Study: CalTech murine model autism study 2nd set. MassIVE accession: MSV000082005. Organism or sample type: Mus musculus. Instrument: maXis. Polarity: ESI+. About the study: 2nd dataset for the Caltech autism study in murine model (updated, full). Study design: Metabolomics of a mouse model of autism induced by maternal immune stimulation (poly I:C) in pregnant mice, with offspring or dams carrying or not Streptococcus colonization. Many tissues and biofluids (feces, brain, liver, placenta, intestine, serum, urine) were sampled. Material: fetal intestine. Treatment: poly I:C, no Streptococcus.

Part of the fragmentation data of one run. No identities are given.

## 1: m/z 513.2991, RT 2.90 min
[513.2996,100] / [510.7069,14] / [507.8195,12] / [502.2402,12] / [444.3993,11] / [399.7018,12]
[394.1435,12] / [374.2237,13] / [370.2656,11] / [303.1522,12] / [213.0884,12] / [183.1497,10]
[178.0561,12] / [162.0940,11] / [155.0913,10] / [151.1120,14] / [136.0775,12] / [133.0663,10]

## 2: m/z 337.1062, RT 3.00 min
[337.1069,100] / [335.1273,6] / [323.2279,7] / [322.9400,10] / [299.1208,10] / [288.1476,11]
[283.1108,13] / [282.8846,6] / [276.8947,7] / [247.0580,8] / [232.9301,6] / [219.9831,6]
[193.0714,5] / [188.9433,11] / [186.9789,8] / [164.0424,8] / [157.0088,7] / [147.1128,7]

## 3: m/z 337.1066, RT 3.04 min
[337.1064,100] / [335.1542,9] / [334.0954,7] / [316.1504,8] / [272.0136,6] / [254.0157,6]
[244.8996,7] / [237.9920,6] / [232.8831,6] / [226.0312,6] / [202.0708,5] / [174.0222,8]
[173.0831,6] / [152.9795,5] / [149.0489,7] / [123.0407,5] / [109.0707,5] / [84.9638,6]

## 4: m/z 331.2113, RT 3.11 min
[331.2089,100] / [329.2459,9] / [329.1938,26] / [320.0504,7] / [316.1573,16] / [312.1003,11]
[311.0380,7] / [308.9397,7] / [287.1652,13] / [286.1365,7] / [265.0772,8] / [261.9866,8]
[247.0021,8] / [207.0303,9] / [205.0573,7] / [199.0621,8] / [180.0309,7] / [168.9617,11]

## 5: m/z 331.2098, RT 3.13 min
[331.2125,100] / [329.7031,9] / [329.1964,21] / [284.9532,9] / [266.9141,9] / [257.0084,9]
[244.8958,7] / [225.9575,7] / [217.0540,7] / [212.9476,8] / [195.9851,9] / [186.1097,10]
[156.0486,8] / [149.0517,17] / [145.0457,8] / [110.1074,10] / [109.1014,9] / [82.0673,14]

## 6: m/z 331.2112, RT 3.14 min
[329.1624,55] / [312.1025,40] / [311.0870,52] / [300.9197,53] / [295.0577,48] / [293.0209,66]
[257.0120,47] / [245.0824,62] / [232.9935,57] / [225.0196,57] / [213.0656,40] / [207.0049,41]
[189.0424,43] / [183.9482,38] / [143.0203,41] / [141.1464,57] / [134.9245,48] / [109.1061,100]

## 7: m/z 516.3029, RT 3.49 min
[514.2747,10] / [498.2885,20] / [481.2885,21] / [480.2773,100] / [464.2803,7] / [463.2732,22]
[462.2697,70] / [398.3114,10] / [355.2660,17] / [338.2572,12] / [337.2524,30] / [319.2451,12]
[255.1703,7] / [208.0656,8] / [161.1317,9] / [159.1141,13] / [147.1185,9] / [126.0211,32]

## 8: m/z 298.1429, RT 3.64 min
[296.1388,71] / [295.6862,15] / [287.1337,47] / [287.1082,17] / [278.1323,19] / [270.1252,15]
[269.1072,18] / [253.1946,18] / [230.1685,15] / [228.1867,25] / [207.1577,16] / [199.9924,100]
[197.1326,14] / [181.9765,44] / [163.1205,15] / [160.1210,27] / [140.1404,27] / [95.0866,36]

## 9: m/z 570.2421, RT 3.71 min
[570.2423,100] / [563.2562,1] / [554.2338,2] / [553.2325,2] / [552.2318,13] / [550.1838,1]
[535.2289,1] / [534.2186,3] / [534.1370,1] / [526.2459,1] / [524.2310,2] / [516.2007,1]
[507.2352,1] / [506.2218,3] / [281.2303,2] / [199.9847,2] / [181.9795,2] / [163.9709,3]

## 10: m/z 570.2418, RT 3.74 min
[570.2416,100] / [554.2892,4] / [553.2493,3] / [553.1980,2] / [552.2300,12] / [536.2345,2]
[534.2170,3] / [524.2318,3] / [517.2082,2] / [516.2089,4] / [506.2259,3] / [488.2126,3]
[421.7725,3] / [320.9583,2] / [201.1707,2] / [181.9828,6] / [173.9520,2] / [163.9685,8]

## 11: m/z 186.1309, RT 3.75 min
[181.9502,16] / [181.1375,11] / [177.9736,9] / [167.1480,18] / [163.1150,100] / [163.0846,5]
[162.0080,16] / [156.0569,17] / [155.0822,19] / [148.9603,7] / [145.0897,16] / [128.9358,9]
[127.0655,9] / [125.9729,11] / [117.8821,9] / [84.0926,13]

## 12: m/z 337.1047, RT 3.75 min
[337.1025,100] / [335.2303,21] / [335.1446,8] / [331.2143,12] / [326.9669,15] / [297.2032,12]
[263.0160,9] / [256.9948,11] / [255.0870,8] / [247.0566,15] / [222.0097,14] / [198.8779,12]
[191.1449,17] / [176.2127,12] / [176.0377,8] / [163.0305,8] / [154.9672,12] / [84.8952,13]
